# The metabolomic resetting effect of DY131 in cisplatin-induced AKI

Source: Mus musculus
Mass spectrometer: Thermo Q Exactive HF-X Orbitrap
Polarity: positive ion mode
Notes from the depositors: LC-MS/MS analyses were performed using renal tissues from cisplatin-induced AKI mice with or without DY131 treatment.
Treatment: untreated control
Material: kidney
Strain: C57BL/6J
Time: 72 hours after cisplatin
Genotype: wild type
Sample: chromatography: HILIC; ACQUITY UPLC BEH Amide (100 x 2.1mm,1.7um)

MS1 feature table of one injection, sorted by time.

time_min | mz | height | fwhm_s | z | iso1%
0.41 | 379.1 | 1.8e5 | 4 | 1 | 27
0.41 | 104.1 | 1.8e5 | 8 | - | -
0.41 | 271.1 | 1.4e5 | 4 | - | -
0.41 | 141.1 | 3.3e4 | 14 | - | -
0.43 | 340.1 | 2.8e5 | 4 | - | -
0.43 | 285.1 | 2.3e5 | 4 | 1 | 17
0.43 | 335.0 | 8.8e4 | 4 | - | -
0.43 | 475.2 | 4.7e4 | 6 | - | -
0.45 | 124.1 | 3.4e5 | 5 | - | -
0.45 | 176.1 | 2.6e5 | 5 | - | -
0.45 | 204.0 | 9.0e4 | 5 | - | -
0.45 | 107.0 | 7.5e4 | 5 | - | -
0.45 | 230.1 | 6.4e4 | 5 | - | -
0.45 | 365.3 | 1.5e4 | 5 | - | -
0.46 | 110.1 | 1.3e5 | 4 | - | -
0.46 | 144.1 | 2.3e4 | 7 | - | -
0.48 | 175.1 | 1.7e5 | 4 | - | -
0.48 | 351.0 | 1.3e5 | 5 | - | -
0.48 | 337.0 | 6.8e4 | 3 | - | -
0.48 | 367.3 | 4.7e4 | 6 | - | -
0.48 | 151.1 | 4.1e4 | 11 | - | -
0.51 | 503.1 | 2.9e5 | 4 | - | -
0.51 | 868.3 | 3.3e4 | 4 | - | -
0.51 | 290.0 | 3.2e4 | 5 | - | -
0.52 | 382.1 | 3.5e5 | 4 | - | -
0.52 | 223.1 | 3.2e5 | 3 | - | -
0.52 | 538.2 | 3.0e5 | 3 | - | -
0.52 | 202.0 | 2.9e5 | 4 | - | -
0.52 | 282.0 | 2.5e5 | 5 | - | -
0.52 | 686.6 | 2.1e5 | 5 | 1 | 50
0.52 | 311.2 | 1.7e5 | 8 | - | -
0.52 | 263.1 | 1.4e5 | 4 | - | -
0.52 | 733.6 | 1.4e5 | 4 | - | -
0.52 | 287.1 | 1.0e5 | 4 | - | -
0.52 | 727.6 | 8.3e4 | 4 | - | -
0.52 | 190.1 | 6.0e4 | 5 | - | -
0.52 | 689.5 | 5.5e4 | 3 | - | -
0.52 | 489.1 | 5.1e4 | 4 | - | -
0.52 | 753.5 | 4.2e4 | 6 | - | -
0.52 | 225.1 | 3.4e4 | 5 | - | -
0.54 | 445.4 | 3.1e5 | 4 | - | -
0.54 | 781.5 | 2.1e5 | 6 | - | -
0.54 | 255.1 | 1.7e5 | 4 | - | -
0.54 | 577.4 | 6.1e4 | 4 | - | -
0.54 | 599.5 | 6.1e4 | 3 | - | -
0.54 | 623.5 | 6.0e4 | 4 | - | -
0.54 | 285.2 | 4.7e4 | 5 | - | -
0.54 | 618.5 | 3.9e4 | 5 | - | -
0.55 | 340.2 | 2.2e5 | 4 | - | -
0.55 | 161.1 | 1.3e5 | 4 | - | -
0.55 | 381.3 | 1.2e5 | 5 | - | -
0.55 | 379.3 | 9.5e4 | 5 | - | -
0.55 | 165.1 | 9.3e4 | 9 | - | -
0.57 | 602.6 | 3.5e5 | 3 | - | -
0.57 | 198.2 | 3.2e5 | 3 | 1 | 13
0.57 | 95.1 | 2.8e5 | 5 | - | -
0.57 | 191.1 | 2.5e5 | 4 | - | -
0.57 | 418.2 | 2.4e5 | 5 | - | -
0.57 | 644.6 | 2.2e5 | 4 | - | -
0.57 | 163.1 | 1.9e5 | 4 | - | -
0.57 | 149.1 | 1.3e5 | 5 | - | -
0.57 | 113.1 | 7.1e4 | 6 | - | -
0.57 | 195.1 | 6.8e4 | 6 | - | -
0.57 | 250.2 | 6.8e4 | 6 | - | -
0.57 | 81.1 | 6.3e4 | 5 | - | -
0.58 | 142.1 | 3.4e5 | 4 | - | -
0.58 | 421.4 | 3.2e5 | 3 | - | -
0.58 | 125.1 | 2.7e5 | 4 | - | -
0.58 | 115.0 | 2.7e5 | 6 | - | -
0.58 | 373.1 | 2.5e5 | 6 | - | -
0.58 | 135.1 | 2.4e5 | 5 | - | -
0.58 | 133.1 | 2.2e5 | 5 | - | -
0.58 | 210.2 | 2.1e5 | 3 | - | -
0.58 | 107.1 | 1.8e5 | 5 | - | -
0.58 | 156.1 | 1.7e5 | 5 | - | -
0.58 | 492.4 | 1.4e5 | 4 | - | -
0.58 | 93.1 | 1.2e5 | 4 | - | -
0.58 | 152.1 | 1.1e5 | 4 | - | -
0.58 | 846.6 | 1.1e5 | 5 | - | -
0.58 | 273.2 | 8.5e4 | 5 | - | -
0.58 | 159.1 | 8.4e4 | 5 | - | -
0.60 | 293.2 | 1.7e5 | 5 | - | -
0.60 | 166.0 | 1.6e5 | 6 | - | -
0.60 | 278.2 | 1.5e5 | 5 | - | -
0.61 | 862.6 | 2.1e5 | 4 | - | -
0.61 | 105.1 | 2.0e5 | 6 | - | -
0.61 | 312.3 | 1.9e5 | 3 | - | -
0.61 | 157.1 | 1.7e5 | 5 | - | -
0.61 | 310.2 | 1.7e5 | 3 | - | -
0.61 | 207.2 | 1.7e5 | 5 | - | -
0.61 | 268.2 | 1.1e5 | 5 | - | -
0.63 | 860.6 | 2.9e5 | 4 | 1 | 56
0.63 | 202.1 | 2.6e5 | 3 | - | -
0.63 | 356.3 | 2.1e5 | 5 | - | -
0.63 | 627.5 | 2.0e5 | 13 | - | -
0.63 | 154.1 | 1.6e5 | 4 | - | -
0.64 | 858.6 | 3.8e5 | 3 | - | -
0.64 | 106.1 | 1.2e5 | 11 | - | -
0.66 | 256.3 | 2.8e5 | 11 | - | -
0.66 | 94.1 | 1.6e5 | 16 | - | -
0.67 | 140.1 | 2.4e5 | 4 | - | -
0.67 | 84.1 | 7.7e4 | 23 | - | -
0.73 | 153.1 | 7.5e4 | 15 | - | -
0.73 | 236.1 | 6.1e4 | 5 | - | -
0.76 | 137.1 | 1.7e5 | 10 | - | -
0.76 | 274.3 | 1.1e5 | 5 | - | -
0.76 | 361.3 | 8.8e4 | 5 | - | -
0.78 | 140.1 | 3.3e5 | 11 | - | -
0.78 | 337.3 | 3.3e5 | 4 | - | -
0.78 | 339.3 | 2.2e5 | 4 | - | -
0.79 | 196.1 | 2.9e5 | 5 | - | -
0.79 | 191.1 | 2.4e5 | 5 | - | -
0.79 | 189.1 | 2.2e5 | 5 | - | -
0.79 | 194.1 | 1.1e5 | 12 | - | -
0.81 | 698.6 | 8.7e4 | 8 | - | -
0.82 | 148.0 | 2.6e5 | 12 | - | -
0.82 | 138.1 | 1.6e5 | 15 | - | -
0.82 | 143.1 | 1.1e5 | 10 | - | -
0.82 | 142.1 | 1.0e5 | 12 | - | -
0.82 | 187.1 | 6.9e4 | 10 | - | -
0.84 | 212.2 | 2.6e5 | 4 | - | -
0.84 | 88.1 | 1.1e5 | 17 | - | -
0.84 | 199.1 | 7.8e4 | 7 | - | -
0.85 | 116.1 | 2.3e5 | 5 | - | -
0.85 | 779.6 | 2.3e5 | 8 | - | -
0.85 | 233.1 | 2.1e5 | 5 | - | -
0.85 | 158.1 | 2.1e5 | 9 | - | -
0.85 | 141.1 | 1.3e5 | 6 | - | -
0.87 | 182.1 | 8.6e4 | 14 | - | -
0.88 | 751.5 | 1.3e5 | 12 | - | -
0.88 | 149.1 | 4.9e4 | 9 | - | -
0.90 | 752.6 | 1.5e5 | 12 | - | -
0.90 | 206.1 | 4.8e4 | 6 | - | -
0.91 | 100.1 | 3.5e5 | 6 | - | -
0.91 | 81.0 | 1.9e5 | 9 | - | -
0.91 | 137.0 | 1.1e5 | 6 | - | -
0.91 | 168.1 | 9.6e4 | 7 | - | -
0.91 | 199.1 | 8.8e4 | 5 | - | -
0.93 | 256.3 | 1.4e5 | 9 | - | -
0.96 | 208.2 | 3.5e5 | 10 | - | -
0.96 | 85.1 | 1.2e5 | 15 | - | -
0.96 | 195.1 | 7.5e4 | 9 | - | -
0.97 | 83.1 | 2.4e5 | 28 | - | -
1.00 | 627.5 | 2.9e5 | 10 | - | -
1.02 | 97.0 | 3.6e5 | 26 | - | -
1.02 | 770.6 | 3.4e5 | 12 | - | -
1.03 | 182.1 | 3.6e5 | 3 | - | -
1.03 | 864.6 | 3.6e5 | 8 | - | -
1.08 | 720.6 | 1.8e5 | 11 | - | -
1.08 | 706.5 | 1.6e5 | 32 | - | -
1.14 | 157.1 | 2.0e5 | 7 | - | -
1.15 | 155.1 | 1.1e5 | 7 | - | -
1.15 | 137.0 | 9.4e4 | 8 | - | -
1.15 | 89.0 | 8.4e4 | 5 | - | -
1.17 | 245.1 | 1.8e5 | 11 | - | -
1.17 | 232.1 | 1.0e5 | 21 | - | -
1.20 | 88.1 | 1.6e5 | 13 | - | -
1.20 | 167.1 | 1.2e5 | 8 | - | -
1.20 | 206.1 | 1.2e5 | 36 | - | -
1.20 | 95.1 | 1.1e5 | 38 | - | -
1.20 | 129.1 | 1.1e5 | 9 | - | -
1.21 | 173.1 | 5.6e4 | 5 | - | -
1.23 | 82.0 | 7.7e4 | 21 | - | -
1.24 | 142.1 | 7.7e4 | 9 | - | -
1.26 | 98.0 | 6.6e4 | 18 | - | -
1.27 | 112.1 | 3.5e5 | 30 | - | -
1.29 | 752.6 | 2.1e5 | 23 | - | -
1.29 | 191.1 | 9.9e4 | 11 | - | -
1.29 | 224.1 | 6.3e4 | 13 | - | -
1.35 | 175.1 | 1.4e5 | 5 | - | -
1.35 | 304.3 | 1.2e5 | 6 | - | -
1.35 | 726.5 | 1.1e5 | 12 | - | -
1.35 | 80.0 | 1.1e5 | 16 | - | -
1.35 | 199.1 | 7.0e4 | 28 | - | -
1.36 | 140.1 | 2.3e5 | 17 | - | -
1.38 | 742.5 | 2.2e5 | 9 | - | -
1.38 | 171.1 | 1.9e5 | 109 | - | -
1.38 | 256.3 | 1.5e5 | 20 | - | -
1.38 | 751.5 | 1.4e5 | 5 | - | -
1.38 | 113.1 | 1.3e5 | 10 | - | -
1.38 | 716.5 | 1.1e5 | 12 | - | -
1.38 | 169.1 | 6.7e4 | 7 | - | -
1.39 | 756.6 | 2.6e5 | 11 | - | -
1.41 | 94.1 | 1.1e5 | 21 | - | -
1.42 | 177.1 | 2.5e5 | 7 | - | -
1.44 | 74.1 | 3.0e5 | 6 | - | -
1.44 | 116.1 | 1.6e5 | 5 | - | -
1.44 | 623.5 | 9.6e4 | 19 | - | -
1.45 | 98.1 | 1.1e5 | 9 | - | -
1.47 | 168.1 | 1.6e5 | 16 | - | -
1.48 | 97.0 | 3.1e5 | 15 | - | -
1.48 | 84.1 | 2.3e5 | 13 | - | -
1.48 | 150.1 | 1.5e5 | 8 | - | -
1.48 | 858.6 | 1.2e5 | 15 | - | -
1.48 | 169.1 | 1.1e5 | 9 | - | -
1.48 | 860.6 | 8.9e4 | 14 | - | -
1.51 | 132.1 | 8.3e4 | 9 | - | -
1.51 | 185.1 | 7.0e4 | 14 | - | -
1.53 | 385.3 | 1.1e5 | 21 | - | -
1.54 | 777.6 | 1.8e5 | 11 | - | -
1.56 | 74.1 | 2.6e5 | 6 | - | -
1.57 | 194.1 | 1.3e5 | 36 | - | -
1.60 | 118.1 | 1.0e5 | 7 | - | -
1.62 | 83.1 | 3.2e5 | 51 | - | -
1.62 | 155.1 | 7.3e4 | 6 | - | -
1.62 | 82.1 | 6.0e4 | 9 | - | -
1.63 | 99.1 | 3.5e5 | 9 | - | -
1.65 | 140.1 | 3.2e5 | 26 | 1 | 18
1.65 | 195.1 | 1.1e5 | 14 | - | -
1.66 | 181.1 | 2.4e5 | 7 | - | -
1.66 | 155.1 | 5.9e4 | 13 | - | -
1.68 | 126.1 | 3.7e5 | 76 | - | -
1.68 | 81.0 | 1.2e5 | 33 | - | -
1.69 | 74.1 | 2.8e5 | 20 | - | -
1.71 | 296.1 | 1.1e5 | 7 | - | -
1.71 | 198.1 | 9.7e4 | 18 | - | -
1.73 | 97.0 | 2.5e5 | 18 | - | -
1.73 | 172.1 | 1.7e5 | 7 | - | -
1.74 | 150.1 | 1.9e5 | 10 | - | -
1.77 | 757.6 | 2.9e5 | 15 | - | -
1.77 | 90.1 | 1.7e5 | 29 | - | -
1.77 | 244.1 | 8.0e4 | 6 | - | -
1.77 | 173.1 | 5.9e4 | 15 | - | -
1.77 | 80.0 | 5.4e4 | 10 | - | -
1.80 | 752.6 | 2.6e5 | 25 | - | -
1.80 | 207.2 | 8.2e4 | 9 | - | -
1.82 | 256.3 | 2.6e5 | 21 | - | -
1.82 | 371.2 | 1.3e5 | 7 | - | -
1.82 | 854.6 | 1.1e5 | 10 | - | -
1.82 | 154.0 | 1.1e5 | 9 | - | -
1.83 | 118.1 | 8.4e4 | 5 | - | -
1.86 | 777.6 | 1.7e5 | 6 | - | -
1.86 | 89.1 | 1.1e5 | 60 | - | -
1.86 | 242.1 | 8.3e4 | 9 | - | -
1.86 | 185.1 | 7.3e4 | 6 | - | -
1.88 | 132.1 | 8.3e4 | 13 | - | -
1.88 | 116.1 | 7.9e4 | 7 | - | -
1.88 | 187.1 | 7.4e4 | 5 | - | -
1.88 | 83.7 | 5.1e4 | 8 | - | -
1.89 | 751.5 | 1.7e5 | 33 | - | -
1.89 | 120.1 | 1.5e5 | 48 | - | -
1.92 | 599.5 | 1.7e5 | 21 | - | -
1.92 | 168.1 | 7.8e4 | 11 | - | -
1.92 | 141.1 | 6.3e4 | 12 | - | -
1.94 | 139.1 | 8.5e4 | 7 | - | -
1.95 | 85.1 | 1.5e5 | 27 | - | -
1.95 | 96.0 | 7.3e4 | 23 | - | -
1.97 | 113.1 | 2.2e5 | 15 | - | -
2.00 | 131.1 | 1.2e5 | 8 | - | -
2.00 | 226.2 | 1.0e5 | 5 | - | -
2.01 | 164.1 | 5.4e4 | 22 | - | -
2.04 | 118.1 | 7.9e4 | 6 | - | -
2.06 | 625.5 | 1.3e5 | 36 | - | -
2.06 | 649.5 | 5.6e4 | 6 | - | -
2.07 | 738.5 | 2.2e5 | 5 | - | -
2.07 | 127.1 | 1.7e5 | 83 | - | -
2.09 | 139.1 | 6.2e4 | 7 | - | -
2.12 | 805.6 | 2.4e5 | 8 | - | -
2.12 | 600.5 | 8.8e4 | 41 | - | -
2.12 | 80.0 | 7.2e4 | 23 | - | -
2.13 | 628.5 | 1.3e5 | 16 | - | -
2.15 | 813.6 | 2.7e5 | 15 | - | -
2.15 | 779.6 | 2.2e5 | 10 | - | -
2.15 | 146.0 | 5.5e4 | 11 | - | -
2.16 | 167.1 | 3.6e5 | 10 | - | -
2.16 | 623.5 | 1.1e5 | 20 | - | -
2.16 | 166.0 | 1.0e5 | 12 | - | -
2.16 | 158.1 | 6.9e4 | 13 | - | -
2.18 | 232.1 | 2.1e5 | 22 | - | -
2.18 | 302.3 | 2.1e5 | 5 | - | -
2.19 | 730.5 | 2.1e5 | 4 | - | -
2.19 | 142.1 | 9.0e4 | 46 | - | -
2.19 | 702.5 | 5.9e4 | 10 | - | -
2.21 | 194.2 | 1.1e5 | 31 | - | -
2.21 | 753.6 | 6.9e4 | 6 | - | -
2.21 | 224.1 | 4.3e4 | 13 | - | -
2.22 | 251.1 | 8.0e4 | 8 | - | -
2.25 | 137.0 | 2.1e5 | 18 | - | -
2.25 | 85.1 | 9.9e4 | 32 | - | -
2.25 | 199.2 | 5.8e4 | 32 | - | -
2.27 | 770.6 | 3.5e5 | 40 | - | -
2.27 | 144.1 | 7.7e4 | 32 | - | -
2.27 | 165.1 | 7.4e4 | 19 | - | -
2.27 | 624.5 | 5.3e4 | 6 | - | -
2.27 | 170.1 | 5.2e4 | 5 | - | -
2.28 | 140.1 | 2.6e5 | 10 | - | -
2.28 | 244.1 | 2.3e5 | 10 | - | -
2.28 | 116.1 | 6.8e4 | 5 | - | -
2.28 | 206.0 | 6.7e4 | 8 | - | -
2.28 | 601.5 | 4.8e4 | 19 | - | -
2.30 | 743.5 | 2.3e5 | 27 | - | -
2.30 | 738.5 | 2.0e5 | 8 | - | -
2.30 | 599.5 | 1.9e5 | 26 | - | -
2.30 | 838.6 | 8.7e4 | 8 | - | -
2.30 | 700.5 | 7.3e4 | 8 | - | -
2.33 | 177.1 | 3.6e5 | 5 | - | -
2.33 | 141.1 | 6.7e4 | 19 | - | -
2.33 | 218.1 | 6.5e4 | 12 | - | -
2.33 | 269.2 | 6.0e4 | 31 | - | -
2.34 | 763.6 | 3.1e5 | 15 | - | -
2.34 | 160.1 | 2.2e5 | 5 | - | -
2.34 | 100.1 | 1.9e5 | 43 | - | -
2.34 | 211.1 | 1.4e5 | 11 | - | -
2.34 | 368.4 | 8.3e4 | 7 | - | -
2.36 | 152.1 | 9.7e4 | 7 | - | -
2.36 | 386.3 | 3.8e4 | 5 | - | -
2.39 | 718.6 | 2.2e5 | 23 | 1 | 52
2.39 | 754.5 | 2.0e5 | 23 | - | -
2.39 | 575.5 | 5.5e4 | 16 | - | -
2.42 | 716.5 | 3.2e5 | 25 | - | -
2.42 | 90.1 | 2.1e5 | 17 | - | -
2.42 | 165.0 | 1.5e5 | 9 | - | -
2.42 | 151.1 | 1.2e5 | 5 | - | -
2.42 | 198.1 | 1.1e5 | 29 | - | -
2.42 | 175.1 | 9.7e4 | 6 | - | -
2.42 | 822.6 | 7.6e4 | 7 | - | -
2.42 | 118.1 | 6.8e4 | 18 | - | -
2.42 | 260.1 | 6.7e4 | 13 | - | -
2.42 | 187.1 | 5.2e4 | 16 | - | -
2.44 | 212.1 | 2.1e5 | 11 | 1 | 15
2.44 | 704.5 | 9.3e4 | 20 | - | -
2.44 | 109.1 | 7.6e4 | 8 | - | -
2.44 | 398.8 | 4.7e4 | 5 | - | -
2.45 | 94.1 | 1.0e5 | 64 | - | -
2.45 | 201.0 | 4.6e4 | 7 | - | -
2.47 | 285.1 | 2.9e5 | 35 | - | -
2.47 | 258.1 | 6.4e4 | 13 | - | -
2.48 | 326.1 | 2.9e5 | 22 | 1 | 17
2.48 | 737.6 | 2.9e5 | 13 | - | -
2.48 | 235.1 | 2.3e5 | 7 | - | -
2.48 | 298.1 | 7.9e4 | 16 | - | -
2.48 | 132.1 | 7.5e4 | 30 | - | -
2.50 | 150.1 | 3.4e5 | 6 | - | -
2.50 | 162.1 | 2.2e5 | 26 | - | -
2.50 | 138.1 | 1.7e5 | 30 | - | -
2.50 | 721.6 | 1.7e5 | 19 | - | -
2.50 | 237.2 | 6.5e4 | 24 | - | -
2.50 | 145.1 | 6.2e4 | 7 | - | -
2.51 | 717.5 | 1.8e5 | 16 | - | -
2.51 | 143.1 | 1.2e5 | 18 | - | -
2.51 | 144.1 | 8.5e4 | 9 | - | -
2.51 | 252.2 | 6.3e4 | 15 | - | -
2.51 | 250.1 | 5.1e4 | 9 | - | -
2.51 | 164.1 | 5.0e4 | 15 | - | -
2.51 | 265.1 | 3.7e4 | 8 | - | -
2.51 | 82.1 | 3.3e4 | 12 | - | -
2.53 | 180.1 | 1.2e5 | 7 | - | -
2.53 | 153.1 | 1.0e5 | 52 | - | -
2.53 | 692.6 | 9.7e4 | 23 | - | -
2.53 | 194.2 | 9.7e4 | 21 | - | -
2.53 | 303.1 | 9.2e4 | 21 | - | -
2.53 | 286.1 | 7.2e4 | 10 | - | -
2.53 | 337.1 | 6.6e4 | 27 | - | -
2.53 | 360.3 | 4.8e4 | 10 | - | -
2.54 | 97.0 | 3.0e5 | 41 | - | -
2.54 | 247.1 | 1.1e5 | 15 | - | -
2.54 | 98.1 | 7.7e4 | 24 | - | -
2.54 | 185.1 | 5.3e4 | 14 | - | -
2.56 | 222.1 | 3.6e5 | 23 | - | -
2.56 | 253.1 | 2.4e5 | 7 | - | -
2.56 | 323.1 | 8.4e4 | 30 | - | -
2.56 | 256.1 | 8.2e4 | 14 | - | -
2.56 | 195.1 | 7.7e4 | 5 | - | -
2.56 | 166.1 | 7.6e4 | 13 | - | -
2.56 | 173.1 | 7.5e4 | 10 | - | -
2.56 | 155.1 | 6.9e4 | 15 | - | -
2.56 | 141.1 | 6.3e4 | 8 | - | -
2.56 | 243.1 | 4.3e4 | 6 | - | -
2.56 | 168.1 | 3.9e4 | 7 | - | -
2.57 | 169.1 | 2.5e5 | 20 | - | -
2.57 | 288.3 | 1.4e5 | 27 | - | -
2.57 | 186.1 | 7.6e4 | 8 | - | -
2.57 | 310.2 | 5.6e4 | 22 | - | -
2.57 | 196.0 | 5.3e4 | 13 | - | -
2.59 | 165.0 | 2.6e5 | 10 | - | -
2.59 | 159.1 | 1.4e5 | 22 | - | -
2.59 | 340.1 | 1.4e5 | 21 | - | -
2.59 | 267.1 | 6.4e4 | 8 | - | -
2.60 | 151.1 | 3.6e5 | 6 | - | -
2.60 | 129.1 | 3.1e5 | 24 | - | -
2.60 | 283.1 | 1.2e5 | 6 | - | -
2.60 | 325.1 | 1.0e5 | 9 | - | -
2.60 | 157.1 | 9.7e4 | 6 | - | -
2.62 | 154.1 | 2.9e5 | 7 | - | -
2.62 | 290.1 | 2.3e5 | 8 | - | -
2.62 | 414.3 | 1.3e5 | 5 | - | -
2.62 | 178.1 | 1.1e5 | 15 | - | -
2.63 | 165.1 | 1.8e5 | 5 | - | -
2.63 | 390.3 | 1.6e5 | 7 | - | -
2.63 | 249.0 | 6.6e4 | 9 | - | -
2.66 | 366.3 | 3.5e5 | 6 | - | -
2.66 | 342.3 | 1.8e5 | 5 | - | -
2.66 | 80.1 | 9.6e4 | 9 | - | -
2.69 | 862.6 | 2.6e5 | 10 | - | -
2.69 | 508.3 | 2.2e5 | 5 | - | -
2.72 | 139.0 | 2.7e5 | 6 | - | -
2.72 | 140.1 | 1.4e5 | 5 | - | -
2.86 | 89.1 | 1.2e5 | 12 | - | -
2.90 | 95.0 | 9.3e4 | 8 | - | -
2.92 | 575.5 | 3.7e5 | 4 | - | -
